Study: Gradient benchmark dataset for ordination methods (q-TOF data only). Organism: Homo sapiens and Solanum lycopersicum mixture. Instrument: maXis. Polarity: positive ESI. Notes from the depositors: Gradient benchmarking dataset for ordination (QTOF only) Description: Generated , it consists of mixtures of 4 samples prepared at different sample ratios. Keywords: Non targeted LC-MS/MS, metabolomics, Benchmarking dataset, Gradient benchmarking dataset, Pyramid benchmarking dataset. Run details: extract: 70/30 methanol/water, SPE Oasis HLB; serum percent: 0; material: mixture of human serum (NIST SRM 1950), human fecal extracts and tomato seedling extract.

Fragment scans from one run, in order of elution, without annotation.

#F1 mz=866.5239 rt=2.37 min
M/Z,Height
850.499,479
253.196,999

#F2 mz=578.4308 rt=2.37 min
M/Z,Height
576.387,723
560.396,535
435.276,189
273.218,191
256.212,221
255.210,999
177.112,229
133.086,584
114.091,215
89.058,251

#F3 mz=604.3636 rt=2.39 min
M/Z,Height
602.329,245
601.827,683
601.333,418
283.175,238
221.139,328
177.111,660
166.091,255
144.077,406
133.085,999
89.059,328

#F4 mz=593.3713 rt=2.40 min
M/Z,Height
468.158,167
441.203,129
398.337,140
316.121,469
285.074,661
283.176,132
221.138,287
177.113,764
133.085,999
89.059,279

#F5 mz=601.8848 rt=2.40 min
M/Z,Height
560.391,188
445.745,188
398.340,625
283.176,229
221.138,372
188.103,258
177.111,905
134.088,176
133.086,999
89.059,227

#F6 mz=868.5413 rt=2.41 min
M/Z,Height
866.487,999

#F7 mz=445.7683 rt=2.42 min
M/Z,Height
430.333,77
400.350,59
399.345,337
398.343,999
277.096,49
251.081,98
233.070,50
207.053,65
163.028,41
98.095,73

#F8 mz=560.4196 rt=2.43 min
M/Z,Height
558.378,999
398.341,46

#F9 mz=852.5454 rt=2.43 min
M/Z,Height
850.492,999

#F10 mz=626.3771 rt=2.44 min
M/Z,Height
624.032,373
623.030,999
622.029,44
559.019,43
541.007,109
478.995,41
177.113,83
133.085,136

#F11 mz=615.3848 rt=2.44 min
M/Z,Height
569.322,135
287.145,150
283.177,166
239.145,158
221.140,253
178.118,120
177.112,847
133.085,999
131.069,152
89.059,344

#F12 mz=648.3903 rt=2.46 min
M/Z,Height
646.357,259
645.854,529
645.356,545
221.138,290
188.103,282
177.112,834
166.090,335
144.076,601
133.085,999
89.058,268

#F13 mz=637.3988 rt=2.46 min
M/Z,Height
331.172,104
283.176,166
221.140,339
199.093,82
178.114,100
177.111,714
166.092,86
144.078,103
133.084,999
89.059,250

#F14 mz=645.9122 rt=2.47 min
M/Z,Height
644.008,121
283.176,163
221.137,148
188.104,218
177.111,614
166.091,247
144.077,174
133.085,999
102.069,110
89.058,178

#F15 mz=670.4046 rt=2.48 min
M/Z,Height
668.367,481
667.866,667
667.362,806
221.137,249
188.102,366
177.112,874
166.090,286
144.077,525
133.085,999
89.059,226

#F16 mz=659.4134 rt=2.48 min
M/Z,Height
309.191,58
283.174,115
221.139,224
188.103,65
177.112,698
166.089,121
144.077,167
134.089,76
133.085,999
89.059,171

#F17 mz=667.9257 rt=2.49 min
M/Z,Height
657.363,93
283.177,82
221.140,217
210.117,103
188.103,216
177.112,796
166.090,328
144.077,503
133.085,999
89.059,200

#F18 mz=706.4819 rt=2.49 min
M/Z,Height
704.433,999
670.880,50
670.366,65

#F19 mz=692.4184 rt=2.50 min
M/Z,Height
690.380,632
689.880,790
689.377,638
221.139,280
188.102,518
177.112,817
166.088,446
144.077,727
133.086,999
89.059,288

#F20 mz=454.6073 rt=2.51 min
M/Z,Height
437.236,247
393.207,229
349.183,200
305.158,126
251.079,134
221.139,154
199.075,472
177.112,717
133.085,999
89.059,338

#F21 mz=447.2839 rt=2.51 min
M/Z,Height
431.330,102
430.329,265
239.148,71
221.136,92
177.111,346
134.090,86
133.085,999
102.067,131
89.058,569
87.043,190

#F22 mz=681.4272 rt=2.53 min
M/Z,Height
283.174,113
222.084,147
221.139,160
221.081,999
207.065,187
179.070,107
177.112,561
144.079,83
133.085,789
89.058,231

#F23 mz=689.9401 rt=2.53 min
M/Z,Height
221.138,164
188.103,94
177.112,623
166.090,152
146.093,109
144.077,134
133.085,999
124.080,148
102.066,101
89.058,211

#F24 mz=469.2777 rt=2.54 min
M/Z,Height
437.234,318
393.211,283
349.182,273
305.156,123
277.096,124
251.079,108
221.138,127
177.111,669
133.085,999
89.058,353

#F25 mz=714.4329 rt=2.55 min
M/Z,Height
712.395,95
711.893,145
711.392,139
252.094,162
251.091,999
207.065,214
177.112,182
166.090,88
144.077,105
133.085,251

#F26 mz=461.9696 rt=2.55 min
M/Z,Height
239.146,155
221.141,90
177.111,347
134.088,81
133.084,999
117.088,49
113.057,77
89.058,477
87.043,96
80.055,91

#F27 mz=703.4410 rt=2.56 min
M/Z,Height
701.392,80
283.175,213
239.146,79
221.138,221
199.096,81
177.112,679
144.076,126
134.088,80
133.085,999
89.059,259

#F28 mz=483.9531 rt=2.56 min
M/Z,Height
482.260,109
481.263,242
437.233,275
393.208,201
349.182,104
251.079,105
177.112,568
133.085,999
102.066,109
89.059,266

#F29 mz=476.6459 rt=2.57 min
M/Z,Height
239.150,91
221.136,56
177.112,351
159.103,44
134.089,50
133.085,999
131.069,54
102.066,118
89.059,655
87.043,152

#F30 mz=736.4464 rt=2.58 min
M/Z,Height
734.405,181
733.905,376
733.402,514
221.139,254
188.102,208
177.112,743
166.090,315
144.077,448
133.085,999
89.058,190

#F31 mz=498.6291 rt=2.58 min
M/Z,Height
496.932,343
496.599,297
481.259,239
437.232,306
393.210,292
251.082,200
221.138,218
177.112,668
133.085,999
89.059,333

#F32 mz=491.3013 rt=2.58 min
M/Z,Height
283.176,64
239.150,70
221.137,114
177.112,581
144.077,67
134.089,105
133.085,999
102.067,235
89.059,395
87.044,114

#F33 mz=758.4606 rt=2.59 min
M/Z,Height
756.423,328
755.922,461
755.418,557
221.138,249
188.103,419
177.111,706
166.089,446
144.076,659
133.085,999
89.058,341

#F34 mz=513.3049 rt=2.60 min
M/Z,Height
511.609,872
511.275,999
277.095,185
251.081,291
221.137,170
177.111,600
166.089,167
144.077,243
133.085,663
89.059,269

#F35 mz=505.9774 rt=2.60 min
M/Z,Height
283.174,74
221.137,140
196.085,86
188.102,71
177.112,476
144.076,106
133.085,999
124.080,74
102.067,105
89.059,274

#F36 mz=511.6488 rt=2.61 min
M/Z,Height
481.260,213
437.236,224
393.209,180
221.138,160
177.111,598
144.076,182
133.085,999
124.080,158
102.067,193
89.059,237

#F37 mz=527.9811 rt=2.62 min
M/Z,Height
526.284,999
525.950,952
277.094,109
251.081,149
188.102,108
177.112,318
166.090,130
144.076,198
133.084,413
89.059,133

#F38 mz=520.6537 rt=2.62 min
M/Z,Height
283.174,98
221.138,158
196.084,125
188.103,160
177.111,780
166.089,130
144.076,228
133.085,999
102.066,103
89.059,293

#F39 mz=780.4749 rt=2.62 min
M/Z,Height
778.433,158
777.929,230
777.431,394
221.139,217
188.102,215
177.111,757
166.089,287
144.076,467
133.085,999
89.057,179

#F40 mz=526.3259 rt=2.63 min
M/Z,Height
481.261,175
437.233,147
393.208,178
221.138,167
177.111,590
144.076,141
133.085,999
124.080,185
102.067,207
89.059,283

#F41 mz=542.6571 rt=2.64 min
M/Z,Height
540.960,999
540.625,998
528.340,230
510.330,278
492.319,325
177.111,352
166.089,177
156.076,530
144.076,182
133.085,428

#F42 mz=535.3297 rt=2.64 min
M/Z,Height
525.288,124
221.139,253
188.103,198
177.112,847
166.089,172
144.076,290
133.085,999
124.080,117
102.067,125
89.058,268

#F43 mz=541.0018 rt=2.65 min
M/Z,Height
525.283,155
481.260,159
437.233,157
221.138,226
177.111,699
144.076,274
133.085,999
124.080,163
102.066,210
89.058,311

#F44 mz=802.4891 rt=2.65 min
M/Z,Height
799.441,123
221.140,205
177.111,510
166.089,155
155.097,118
146.093,127
133.085,999
124.079,118
102.066,130
89.058,281

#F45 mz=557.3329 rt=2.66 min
M/Z,Height
555.636,999
555.301,998
251.080,114
221.139,197
188.103,170
177.111,405
166.090,219
144.076,310
133.085,596
89.058,159

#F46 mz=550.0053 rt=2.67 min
M/Z,Height
547.353,107
221.138,176
177.111,627
166.088,150
156.076,146
144.076,225
133.085,999
124.079,110
102.066,181
89.058,221

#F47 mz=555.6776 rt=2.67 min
M/Z,Height
393.206,183
221.138,194
188.103,153
177.111,613
166.090,158
144.075,285
133.085,999
124.080,203
102.067,229
89.058,254

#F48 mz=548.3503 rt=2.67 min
M/Z,Height
546.351,79
492.320,61
221.136,120
188.103,62
177.111,471
156.075,167
133.084,999
124.080,107
102.066,217
89.058,312

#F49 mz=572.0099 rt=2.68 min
M/Z,Height
570.310,999
569.976,755
221.137,183
188.103,183
177.110,452
166.089,263
144.076,347
133.084,694
102.066,134
89.058,131

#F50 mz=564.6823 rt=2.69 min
M/Z,Height
221.138,164
188.102,99
177.111,558
166.089,123
144.077,190
134.088,77
133.085,999
124.081,111
102.066,211
89.059,232

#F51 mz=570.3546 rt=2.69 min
M/Z,Height
525.285,122
221.137,192
177.111,612
166.089,176
146.094,178
144.076,284
133.085,999
124.080,207
102.067,237
89.058,277

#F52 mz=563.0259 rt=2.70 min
M/Z,Height
283.175,62
221.138,108
177.111,407
146.093,75
133.085,999
131.070,60
124.079,150
102.066,228
89.058,291
87.043,95

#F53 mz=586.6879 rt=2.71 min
M/Z,Height
584.985,686
584.651,703
221.137,226
188.103,166
177.112,688
166.089,285
144.076,419
133.085,999
102.066,217
89.059,282

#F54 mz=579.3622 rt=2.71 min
M/Z,Height
221.137,134
188.101,81
177.111,561
166.090,75
146.094,79
144.077,144
133.085,999
124.080,128
102.066,238
89.059,316

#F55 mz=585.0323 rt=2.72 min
M/Z,Height
221.137,200
188.102,147
177.111,672
166.089,233
146.092,154
144.076,264
133.085,999
124.080,230
102.066,231
89.059,279

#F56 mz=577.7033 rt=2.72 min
M/Z,Height
283.175,79
221.139,130
177.111,488
144.076,72
133.085,999
131.069,70
124.080,84
102.066,201
89.058,256
87.043,81

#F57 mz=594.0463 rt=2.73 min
M/Z,Height
283.175,101
221.136,174
177.111,497
166.089,96
146.093,70
144.077,152
133.085,999
124.080,121
102.066,228
89.058,323

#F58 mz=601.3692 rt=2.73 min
M/Z,Height
599.661,271
599.326,242
221.138,186
177.111,586
166.090,195
144.076,282
133.085,999
124.079,218
102.066,205
89.059,255

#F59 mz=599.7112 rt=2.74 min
M/Z,Height
221.137,197
188.102,165
177.110,710
166.090,162
146.093,141
144.076,238
133.084,999
124.080,162
102.067,158
89.058,315

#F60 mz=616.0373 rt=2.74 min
M/Z,Height
614.337,820
614.003,695
221.139,302
210.115,201
188.102,374
177.111,763
166.089,421
144.075,318
133.084,999
89.058,255

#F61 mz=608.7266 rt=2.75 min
M/Z,Height
283.171,75
221.136,136
180.100,90
177.111,595
144.076,82
133.084,999
124.079,134
102.066,196
89.059,337
87.043,78

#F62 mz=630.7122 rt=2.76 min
M/Z,Height
629.012,916
628.678,999
221.137,300
210.117,171
188.102,383
177.111,724
166.090,543
144.076,545
133.085,870
89.060,167

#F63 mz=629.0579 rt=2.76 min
M/Z,Height
221.139,332
210.115,237
188.102,312
177.111,791
166.089,400
144.076,456
133.084,999
124.079,158
102.066,170
89.058,195

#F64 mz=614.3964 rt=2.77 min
M/Z,Height
525.284,124
393.205,123
221.137,201
188.104,125
177.111,686
166.089,126
144.077,186
133.084,999
102.067,134
89.059,180

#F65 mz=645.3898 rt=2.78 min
M/Z,Height
643.684,544
643.354,524
221.139,182
210.116,147
188.103,419
177.111,906
166.089,502
144.077,433
133.084,999
89.058,310

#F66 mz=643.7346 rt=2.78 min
M/Z,Height
283.176,126
221.136,234
188.102,315
177.111,756
166.091,224
144.076,277
133.084,999
124.081,122
102.067,163
89.057,166

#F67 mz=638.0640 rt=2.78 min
M/Z,Height
283.172,123
221.137,161
177.112,500
175.094,87
146.092,103
144.077,75
133.085,999
124.080,107
102.066,99
89.058,250

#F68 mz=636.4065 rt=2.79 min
M/Z,Height
283.180,90
221.136,122
188.103,93
177.112,582
166.090,94
133.084,999
131.068,102
124.080,152
102.067,178
89.057,278

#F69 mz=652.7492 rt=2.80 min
M/Z,Height
283.178,79
221.139,124
199.095,70
177.111,470
166.088,77
144.076,100
134.089,78
133.085,999
102.066,141
89.058,297

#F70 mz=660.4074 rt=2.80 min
M/Z,Height
569.306,108
481.259,109
437.230,114
283.170,127
221.137,276
188.103,160
177.111,778
166.090,103
133.085,999
89.058,144

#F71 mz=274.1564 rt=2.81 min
M/Z,Height
190.060,148
189.054,999
171.041,259
161.057,331
152.104,113
147.042,227
143.047,285
133.062,178
123.044,175
115.053,433

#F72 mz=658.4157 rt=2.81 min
M/Z,Height
481.258,122
393.204,132
331.165,134
283.175,175
221.139,205
210.113,125
188.101,144
177.111,763
166.090,193
133.085,999

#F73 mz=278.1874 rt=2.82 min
M/Z,Height
193.084,337
168.136,999
149.058,749
147.079,231
133.063,295
131.048,762
123.043,669
112.075,770
103.051,190
86.096,482

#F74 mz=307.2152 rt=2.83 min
M/Z,Height
247.179,185
183.118,126
182.115,999
180.101,106
164.106,149
136.111,55
126.088,78
123.100,50
122.095,828
108.076,48

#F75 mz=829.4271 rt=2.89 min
M/Z,Height
356.194,82
338.185,112
310.192,108
293.127,48
251.157,136
250.154,999
146.060,66

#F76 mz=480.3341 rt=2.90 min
M/Z,Height
478.299,65
461.124,56
383.346,393
382.345,999
355.159,61
342.057,67
283.174,57
147.043,61
137.057,64
133.063,58

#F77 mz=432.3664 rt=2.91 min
M/Z,Height
417.354,47
416.349,288
415.339,293
414.336,999
398.337,90
255.212,69
161.132,123
112.074,140

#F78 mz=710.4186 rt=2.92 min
M/Z,Height
708.382,165
586.304,339
585.303,999
584.301,106
525.288,80
524.271,74
512.279,76
460.224,169
459.218,106
293.130,218

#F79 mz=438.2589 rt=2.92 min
M/Z,Height
417.353,167
399.338,127
291.168,116
173.128,64
166.087,144
131.068,113
131.048,80
130.065,999
126.092,240
107.047,83

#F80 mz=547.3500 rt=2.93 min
M/Z,Height
424.254,117
423.250,100
422.238,40
301.184,127
300.179,512
299.174,999

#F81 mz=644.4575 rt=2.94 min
M/Z,Height
627.421,229
626.415,521
608.399,263
510.333,363
493.320,239
492.318,324
337.246,165
254.147,986
156.076,999
110.070,375

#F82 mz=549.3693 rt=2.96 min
M/Z,Height
427.277,150
426.272,619
425.263,372
424.259,811
302.191,178
301.189,999
300.181,948
299.175,524

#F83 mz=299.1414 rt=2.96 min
M/Z,Height
263.110,74
248.081,127
245.098,154
159.082,121
145.064,355
134.069,110
133.064,835
131.084,86
107.047,999
105.067,134

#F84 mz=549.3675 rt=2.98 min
M/Z,Height
426.269,62
425.265,189
424.258,112
301.185,195
300.182,999
299.174,462

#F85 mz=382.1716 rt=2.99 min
M/Z,Height
251.115,66
250.111,457
194.049,296
183.051,76
182.049,999

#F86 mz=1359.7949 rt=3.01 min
M/Z,Height
481.293,271
455.314,557
453.297,335
438.307,262
437.303,999
419.293,169
391.297,253
235.132,246
203.178,164
187.148,216

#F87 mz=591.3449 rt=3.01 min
M/Z,Height
468.242,66
467.235,346
466.231,999
465.222,107
464.216,174
406.212,56
300.137,87
299.138,373
297.123,113

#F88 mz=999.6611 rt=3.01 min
M/Z,Height
481.292,332
455.314,500
453.298,361
438.309,273
437.303,999
435.288,283
391.299,392
235.132,459
201.162,368
187.147,337

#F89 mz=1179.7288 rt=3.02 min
M/Z,Height
481.293,586
455.314,875
453.297,571
438.307,283
437.303,999
435.289,303
419.294,330
409.308,325
391.299,476
187.147,275

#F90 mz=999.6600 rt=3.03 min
M/Z,Height
481.293,416
455.314,443
453.298,362
438.309,336
437.303,999
435.287,366
391.297,473
235.132,599
201.163,468
187.148,567

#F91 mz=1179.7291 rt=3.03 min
M/Z,Height
481.291,619
455.312,950
453.297,618
437.303,999
435.288,361
419.292,353
409.307,363
391.297,454
201.164,362
187.147,367

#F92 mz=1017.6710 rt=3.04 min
M/Z,Height
481.292,431
455.313,894
453.298,343
438.308,361
437.305,999
435.289,325
409.304,363
391.297,462
201.165,496
187.147,352

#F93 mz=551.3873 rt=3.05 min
M/Z,Height
549.340,50
428.280,51
427.276,247
426.273,999
302.193,145
301.190,716
300.182,252
299.174,155

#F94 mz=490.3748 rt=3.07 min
M/Z,Height
472.346,130
431.334,278
430.330,999
413.323,145
412.320,412
383.292,365
274.226,136
273.220,777
255.209,269
161.131,320

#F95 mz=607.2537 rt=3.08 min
M/Z,Height
480.131,68
465.220,46
316.052,171
315.048,999
293.182,46
180.102,43
168.101,156

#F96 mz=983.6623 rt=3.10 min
M/Z,Height
455.308,349
439.317,369
438.308,414
437.303,999
419.295,558
391.299,478
235.132,356
203.144,307
201.161,482
187.146,498

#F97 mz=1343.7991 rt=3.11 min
M/Z,Height
483.309,277
465.296,271
456.317,270
455.313,814
438.306,255
437.303,999
419.291,402
391.301,224
201.163,269
187.147,234

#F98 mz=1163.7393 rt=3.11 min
M/Z,Height
465.298,212
455.316,647
439.319,181
438.303,262
437.304,999
419.291,173
409.307,184
391.296,282
201.166,259
155.070,163

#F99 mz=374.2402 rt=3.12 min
M/Z,Height
251.148,145
250.145,999
249.138,646
236.126,150
235.122,593
221.106,348
220.100,111
206.082,66

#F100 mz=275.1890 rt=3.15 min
M/Z,Height
233.133,318
218.107,346
205.100,383
191.086,552
178.076,232
151.094,261
150.090,999
135.065,219
117.069,238
105.068,291
